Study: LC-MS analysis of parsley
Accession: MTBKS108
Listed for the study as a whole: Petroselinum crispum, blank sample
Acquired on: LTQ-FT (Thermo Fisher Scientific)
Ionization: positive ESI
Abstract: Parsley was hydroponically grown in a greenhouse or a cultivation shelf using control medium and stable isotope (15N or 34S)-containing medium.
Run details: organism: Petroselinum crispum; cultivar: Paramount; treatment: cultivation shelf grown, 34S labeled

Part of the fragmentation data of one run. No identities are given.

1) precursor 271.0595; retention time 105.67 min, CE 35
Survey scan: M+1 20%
- 118.9635 | 5
- 131.0258 | 3
- 144.9967 | 10
- 152.9736 | 50
- 203.1503 | 13
- 213.1130 | 4
- 214.2677 | 3
- 225.1879 | 20
- 226.9515 | 14
- 228.1476 | 5
- 229.0519 | 20
- 230.0666 | 11
- 230.9748 | 5
- 239.8199 | 7
- 242.9868 | 10
- 247.8718 | 3
- 252.9554 | 100
- 254.0123 | 2
- 255.1550 | 8
- 256.1378 | 5
- 261.7994 | 10
- 268.9666 | 4

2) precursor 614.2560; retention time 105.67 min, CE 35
- 497.7715 | 16
- 499.6006 | 17
- 518.3969 | 15
- 523.5125 | 75
- 525.1186 | 25
- 552.5972 | 19
- 559.0023 | 44
- 568.1483 | 43
- 569.3502 | 18
- 571.8192 | 35
- 572.7681 | 17
- 575.7020 | 29
- 577.7219 | 15
- 586.1435 | 52
- 589.6976 | 29
- 592.6722 | 22
- 595.5035 | 100
- 596.6449 | 77
- 598.9193 | 88
- 600.1711 | 22
- 604.6115 | 86
- 605.7137 | 48

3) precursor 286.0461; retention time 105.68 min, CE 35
- 244.9220 | 4
- 258.0789 | 100
- 259.0861 | 8
- 267.8570 | 12
- 286.0496 | 3

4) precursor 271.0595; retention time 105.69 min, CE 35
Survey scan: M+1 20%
- 94.9241 | 6
- 135.1603 | 11
- 150.1222 | 7
- 153.0063 | 20
- 153.9476 | 20
- 171.0772 | 5
- 199.9959 | 9
- 210.9126 | 5
- 214.0167 | 10
- 226.0859 | 5
- 228.9400 | 33
- 230.9707 | 82
- 239.9155 | 13
- 244.8550 | 92
- 248.7679 | 6
- 249.8016 | 5
- 253.8757 | 100
- 256.2921 | 22
- 257.1272 | 8
- 257.8135 | 8
- 262.8116 | 43
- 267.8918 | 9

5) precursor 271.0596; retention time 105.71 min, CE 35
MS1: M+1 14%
- 145.0994 | 14
- 152.9633 | 69
- 154.1829 | 6
- 186.2347 | 5
- 197.1408 | 5
- 203.1816 | 9
- 215.0069 | 6
- 225.1032 | 29
- 226.1127 | 8
- 227.1027 | 7
- 229.1579 | 27
- 229.8632 | 5
- 230.8484 | 7
- 239.2448 | 5
- 239.8866 | 12
- 242.1152 | 10
- 242.9779 | 21
- 247.0558 | 5
- 252.8366 | 100
- 254.9528 | 7
- 256.2773 | 12
- 267.0791 | 4

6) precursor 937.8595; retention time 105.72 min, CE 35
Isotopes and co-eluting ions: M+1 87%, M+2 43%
- 416.6718 | 43
- 417.2979 | 100
- 431.5064 | 22
- 435.3839 | 44
- 449.1889 | 27
- 669.0519 | 11
- 683.7591 | 26
- 836.1828 | 15
- 848.4291 | 25
- 857.3544 | 12
- 866.4475 | 12
- 878.9797 | 13
- 919.3452 | 48
- 923.0335 | 37
- 932.7335 | 37

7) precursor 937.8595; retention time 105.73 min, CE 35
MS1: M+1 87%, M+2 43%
- 416.8746 | 100
- 418.2624 | 8
- 430.8701 | 57
- 431.6511 | 7
- 432.2661 | 16
- 434.5000 | 11
- 605.2421 | 42
- 647.3990 | 13
- 685.4487 | 25
- 686.5544 | 16
- 821.8773 | 22
- 834.5936 | 90
- 837.3879 | 21
- 858.3483 | 7
- 893.4870 | 18
- 897.8239 | 15
- 923.7232 | 82

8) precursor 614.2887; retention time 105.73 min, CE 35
- 247.0350 | 11
- 307.9919 | 17
- 478.2019 | 17
- 480.9354 | 10
- 485.4147 | 10
- 523.8216 | 54
- 540.0286 | 36
- 541.8171 | 26
- 568.7009 | 35
- 569.8218 | 39
- 570.6624 | 25
- 573.0520 | 10
- 585.4887 | 18
- 586.6007 | 88
- 593.6380 | 37
- 595.0626 | 84
- 595.9598 | 100
- 597.0134 | 74
- 600.9272 | 89
- 602.5937 | 24
- 604.5865 | 85
- 605.5367 | 29

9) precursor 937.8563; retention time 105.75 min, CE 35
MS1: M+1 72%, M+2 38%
- 417.3234 | 100
- 431.2741 | 46
- 433.3787 | 9
- 435.2520 | 15
- 556.0572 | 12
- 685.9233 | 39
- 824.4066 | 49
- 891.4131 | 13
- 894.5447 | 19
- 904.7364 | 18
- 923.5215 | 9

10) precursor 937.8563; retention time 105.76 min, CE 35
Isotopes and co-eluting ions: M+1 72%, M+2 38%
- 417.2283 | 100
- 418.2744 | 8
- 431.1956 | 22
- 431.8123 | 10
- 434.8765 | 25
- 450.1174 | 8
- 685.4564 | 6
- 686.7535 | 9
- 727.7699 | 8
- 838.8130 | 7
- 882.4786 | 10
- 894.5708 | 9
- 905.0018 | 10
- 908.4479 | 7
- 921.2693 | 21
- 924.1058 | 50
- 924.7934 | 5
- 931.5601 | 26

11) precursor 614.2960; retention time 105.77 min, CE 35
- 270.2799 | 12
- 411.8881 | 12
- 523.7369 | 37
- 540.7362 | 12
- 550.8137 | 19
- 551.8489 | 26
- 563.9001 | 13
- 568.0544 | 13
- 570.6796 | 29
- 583.6548 | 19
- 587.2929 | 27
- 591.7239 | 21
- 593.7106 | 53
- 595.0738 | 59
- 595.7904 | 100
- 596.8942 | 45
- 600.9137 | 52
- 601.7068 | 16
- 602.7089 | 42
- 603.9705 | 47
- 606.6002 | 21
- 608.4557 | 43

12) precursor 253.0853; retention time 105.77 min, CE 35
- 104.9257 | 4
- 129.0146 | 3
- 146.9491 | 5
- 150.9579 | 41
- 181.2186 | 4
- 188.8893 | 6
- 197.0930 | 3
- 207.1740 | 4
- 209.0486 | 15
- 210.2375 | 8
- 210.9548 | 7
- 212.0029 | 4
- 222.8551 | 4
- 224.8822 | 48
- 225.8898 | 7
- 231.1232 | 4
- 234.8466 | 100
- 235.8495 | 9
- 237.0112 | 8
- 238.2367 | 11
- 239.2426 | 4
- 243.8278 | 9

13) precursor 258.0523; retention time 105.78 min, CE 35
- 126.8731 | 2
- 132.1215 | 5
- 168.0432 | 2
- 185.7883 | 3
- 188.2087 | 6
- 197.0102 | 4
- 212.1755 | 2
- 213.0661 | 3
- 214.0005 | 9
- 214.8871 | 18
- 216.2171 | 6
- 217.0470 | 5
- 219.0774 | 2
- 225.9184 | 12
- 229.0739 | 100
- 230.0798 | 20
- 231.2851 | 7
- 236.9779 | 4
- 239.0993 | 10
- 239.9716 | 48
- 248.8859 | 15
- 249.8195 | 3

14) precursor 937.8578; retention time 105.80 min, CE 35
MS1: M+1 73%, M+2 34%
- 375.0341 | 43
- 417.1865 | 100
- 431.2133 | 79
- 435.1956 | 20
- 447.3524 | 29
- 669.3834 | 32
- 815.3942 | 34
- 879.5679 | 12
- 891.3644 | 21
- 893.5358 | 43
- 894.5811 | 18
- 909.5043 | 23

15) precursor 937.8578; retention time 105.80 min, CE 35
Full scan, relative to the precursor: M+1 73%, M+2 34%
- 330.9083 | 17
- 347.1838 | 9
- 359.3321 | 19
- 417.0570 | 70
- 417.7718 | 33
- 418.4229 | 21
- 430.9939 | 100
- 432.2124 | 5
- 433.1707 | 50
- 435.2472 | 41
- 436.4163 | 5
- 449.4555 | 7
- 669.4850 | 61
- 741.3235 | 21
- 760.1634 | 10
- 866.0504 | 30
- 868.5167 | 16
- 912.0336 | 9
- 919.9076 | 14
- 920.8279 | 9
- 924.5782 | 47

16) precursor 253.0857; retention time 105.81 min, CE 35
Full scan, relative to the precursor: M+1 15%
- 129.0686 | 8
- 133.0933 | 3
- 150.9911 | 44
- 152.0632 | 4
- 169.2169 | 6
- 178.8944 | 7
- 180.8675 | 4
- 197.0431 | 9
- 207.0029 | 9
- 209.0136 | 16
- 210.0109 | 8
- 211.1961 | 5
- 211.9568 | 3
- 224.0849 | 8
- 225.1017 | 39
- 226.0585 | 7
- 234.9194 | 100
- 235.9666 | 6
- 237.2018 | 9
- 238.0571 | 4
- 243.8719 | 9
- 251.0305 | 5

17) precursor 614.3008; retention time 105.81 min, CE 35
- 212.0421 | 17
- 319.0385 | 5
- 468.1489 | 12
- 479.0610 | 27
- 521.9583 | 8
- 539.8457 | 18
- 542.7132 | 39
- 547.7939 | 6
- 552.4923 | 16
- 565.4076 | 50
- 567.8005 | 16
- 570.2859 | 51
- 571.9561 | 63
- 577.7971 | 7
- 586.0087 | 9
- 591.8259 | 18
- 595.5176 | 90
- 596.7885 | 100
- 598.8326 | 11
- 605.7740 | 15

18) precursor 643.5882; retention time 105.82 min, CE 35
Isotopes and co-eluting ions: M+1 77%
- 335.3490 | 30
- 553.8467 | 19
- 556.2266 | 7
- 568.6615 | 23
- 569.7331 | 57
- 570.4987 | 25
- 571.6442 | 11
- 599.1096 | 24
- 611.0889 | 18
- 611.7403 | 41
- 614.2919 | 7
- 618.8166 | 48
- 620.4229 | 14
- 621.2270 | 26
- 624.5667 | 95
- 625.5616 | 100
- 626.5763 | 14
- 628.6251 | 11
- 629.7501 | 19
- 634.3458 | 60
- 635.1365 | 31
- 635.7593 | 43

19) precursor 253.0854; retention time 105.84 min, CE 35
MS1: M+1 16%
- 128.9891 | 10
- 140.9806 | 3
- 144.9205 | 5
- 151.0088 | 36
- 168.9591 | 4
- 179.1333 | 3
- 182.2171 | 3
- 183.1640 | 3
- 197.0828 | 13
- 206.9087 | 5
- 209.1123 | 21
- 220.8473 | 3
- 223.1555 | 3
- 224.9997 | 54
- 226.0811 | 10
- 232.0839 | 6
- 234.8279 | 100
- 235.8031 | 12
- 237.0408 | 6
- 238.1092 | 13
- 240.8449 | 3
- 243.0031 | 3

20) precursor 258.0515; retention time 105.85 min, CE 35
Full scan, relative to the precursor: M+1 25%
- 151.8929 | 2
- 153.1024 | 17
- 155.9658 | 3
- 159.0767 | 2
- 182.2204 | 2
- 187.1592 | 4
- 188.0168 | 8
- 199.8638 | 10
- 201.0551 | 7
- 201.8466 | 7
- 202.9617 | 9
- 211.0575 | 2
- 214.0062 | 3
- 215.0708 | 10
- 225.8723 | 4
- 229.1242 | 100
- 230.1686 | 44
- 231.0033 | 14
- 239.8125 | 52
- 240.9396 | 6
- 243.3035 | 12
- 249.2472 | 22

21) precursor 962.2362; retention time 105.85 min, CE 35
- 907.6590 | 34
- 947.7017 | 100
- 955.6368 | 82
- 960.3045 | 31

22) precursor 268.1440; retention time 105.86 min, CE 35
- 184.2240 | 2
- 212.0631 | 100
- 235.9667 | 3
- 249.8188 | 34
- 250.9425 | 2
- 252.0580 | 23
- 252.9194 | 3

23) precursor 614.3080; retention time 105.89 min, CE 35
- 327.2136 | 10
- 361.0481 | 9
- 396.2751 | 9
- 468.5450 | 8
- 502.1017 | 11
- 523.8046 | 20
- 534.6107 | 7
- 550.4355 | 10
- 555.8636 | 39
- 573.4891 | 16
- 581.3406 | 7
- 587.0941 | 12
- 592.1359 | 26
- 592.9391 | 26
- 593.9349 | 19
- 595.4759 | 100
- 598.8988 | 12
- 600.0320 | 38
- 601.8331 | 8
- 603.9960 | 32
- 604.8758 | 6
- 608.0791 | 16

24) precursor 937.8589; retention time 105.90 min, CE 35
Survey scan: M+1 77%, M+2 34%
- 348.0064 | 15
- 417.3411 | 17
- 418.2749 | 26
- 419.1881 | 11
- 431.1711 | 45
- 816.1635 | 52
- 882.4703 | 100
- 891.4073 | 6
- 894.0833 | 73
- 897.0152 | 45
- 898.3868 | 63
- 925.4827 | 16

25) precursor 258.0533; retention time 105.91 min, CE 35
- 125.9901 | 4
- 131.8615 | 7
- 152.0742 | 5
- 161.0506 | 4
- 173.1734 | 4
- 187.9076 | 7
- 197.9117 | 4
- 199.8956 | 13
- 203.1669 | 4
- 204.9321 | 4
- 212.0901 | 6
- 212.9759 | 8
- 213.9917 | 9
- 215.0170 | 5
- 216.1108 | 11
- 225.8777 | 8
- 229.0857 | 100
- 230.1358 | 21
- 231.0627 | 9
- 239.7950 | 43
- 240.9497 | 15
- 243.8465 | 7

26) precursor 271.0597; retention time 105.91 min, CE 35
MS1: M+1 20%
- 132.9789 | 9
- 144.9249 | 6
- 155.8714 | 7
- 166.1029 | 16
- 179.8734 | 11
- 190.9821 | 5
- 199.9777 | 7
- 204.1810 | 11
- 210.1113 | 9
- 215.0032 | 8
- 226.1622 | 9
- 228.1224 | 8
- 228.9551 | 29
- 229.8342 | 18
- 230.8591 | 55
- 239.8120 | 14
- 242.8725 | 8
- 244.0159 | 21
- 244.8326 | 35
- 246.0877 | 7
- 253.8356 | 100
- 257.3232 | 11

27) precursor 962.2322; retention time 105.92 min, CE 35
- 863.6092 | 18
- 869.7687 | 15
- 883.6348 | 35
- 904.0515 | 14
- 932.2738 | 20
- 943.3797 | 10
- 946.5813 | 100

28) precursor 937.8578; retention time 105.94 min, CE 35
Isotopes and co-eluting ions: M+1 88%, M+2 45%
- 418.1716 | 72
- 431.9484 | 62
- 435.0850 | 33
- 448.9294 | 12
- 671.3408 | 48
- 687.5247 | 100
- 739.3996 | 52
- 850.4824 | 30
- 865.5125 | 18
- 866.1591 | 82
- 895.4694 | 47
- 896.4045 | 36
- 897.0971 | 61

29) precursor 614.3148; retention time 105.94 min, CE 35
- 230.7637 | 18
- 480.9671 | 30
- 523.9661 | 26
- 525.5417 | 34
- 526.2997 | 26
- 547.1750 | 24
- 567.9847 | 24
- 569.9020 | 14
- 576.2942 | 39
- 583.8454 | 16
- 585.5269 | 100
- 592.6380 | 23
- 595.8246 | 38
- 596.4655 | 19
- 598.8552 | 40
- 599.8522 | 33
- 601.4933 | 10
- 602.1239 | 26
- 604.4733 | 18
- 606.9667 | 38
- 610.5536 | 15
- 611.5746 | 57

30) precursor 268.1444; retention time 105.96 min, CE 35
- 212.0719 | 100
- 239.9173 | 3
- 249.8330 | 28
- 250.9932 | 5
- 252.0640 | 16
- 253.1641 | 3

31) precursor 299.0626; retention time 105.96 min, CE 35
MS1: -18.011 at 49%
- 180.8725 | 3
- 202.7698 | 2
- 214.8769 | 3
- 222.8121 | 5
- 229.2694 | 5
- 233.8258 | 3
- 239.9751 | 3
- 243.0981 | 5
- 253.0447 | 3
- 255.0063 | 13
- 257.0988 | 7
- 270.9369 | 6
- 271.9407 | 6
- 281.0077 | 100
- 281.7965 | 6
- 283.1241 | 13
- 290.2331 | 13
- 291.0980 | 20
- 293.8850 | 7

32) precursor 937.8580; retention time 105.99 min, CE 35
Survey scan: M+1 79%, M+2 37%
- 417.3917 | 35
- 418.3736 | 61
- 419.1314 | 78
- 431.0172 | 77
- 432.3175 | 30
- 670.3440 | 45
- 686.5726 | 78
- 740.9225 | 34
- 834.3002 | 30
- 849.7031 | 15
- 875.4304 | 58
- 895.5511 | 28
- 902.5771 | 100
- 910.9431 | 17
- 925.3879 | 12
- 927.0052 | 87

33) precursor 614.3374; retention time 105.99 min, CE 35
- 179.1559 | 18
- 281.1837 | 81
- 368.0124 | 40
- 468.5386 | 16
- 477.6829 | 9
- 523.8184 | 41
- 541.6539 | 53
- 552.6673 | 12
- 561.6653 | 16
- 567.6149 | 42
- 568.7921 | 16
- 571.3233 | 30
- 581.5986 | 27
- 585.5466 | 25
- 589.3448 | 16
- 595.8340 | 25
- 596.7314 | 50
- 598.8082 | 53
- 599.9425 | 11
- 601.5565 | 100
- 603.3176 | 54
- 605.8616 | 54

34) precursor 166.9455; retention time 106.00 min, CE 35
- 148.8400 | 100
- 150.9279 | 14

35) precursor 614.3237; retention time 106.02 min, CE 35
- 540.7105 | 100
- 595.8265 | 64

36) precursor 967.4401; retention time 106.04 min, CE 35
- 952.6987 | 100

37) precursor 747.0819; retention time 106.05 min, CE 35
- 640.6502 | 18
- 673.3349 | 20
- 700.8570 | 43
- 701.6393 | 45
- 706.4352 | 13
- 708.9287 | 34
- 719.4722 | 100
- 729.9006 | 17
- 731.2324 | 42
- 740.7863 | 38
- 743.9388 | 75

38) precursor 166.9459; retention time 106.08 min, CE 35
- 148.8258 | 100
- 150.8716 | 20

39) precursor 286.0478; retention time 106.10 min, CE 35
- 242.9067 | 2
- 258.0916 | 100
- 259.1271 | 8
- 267.8294 | 9
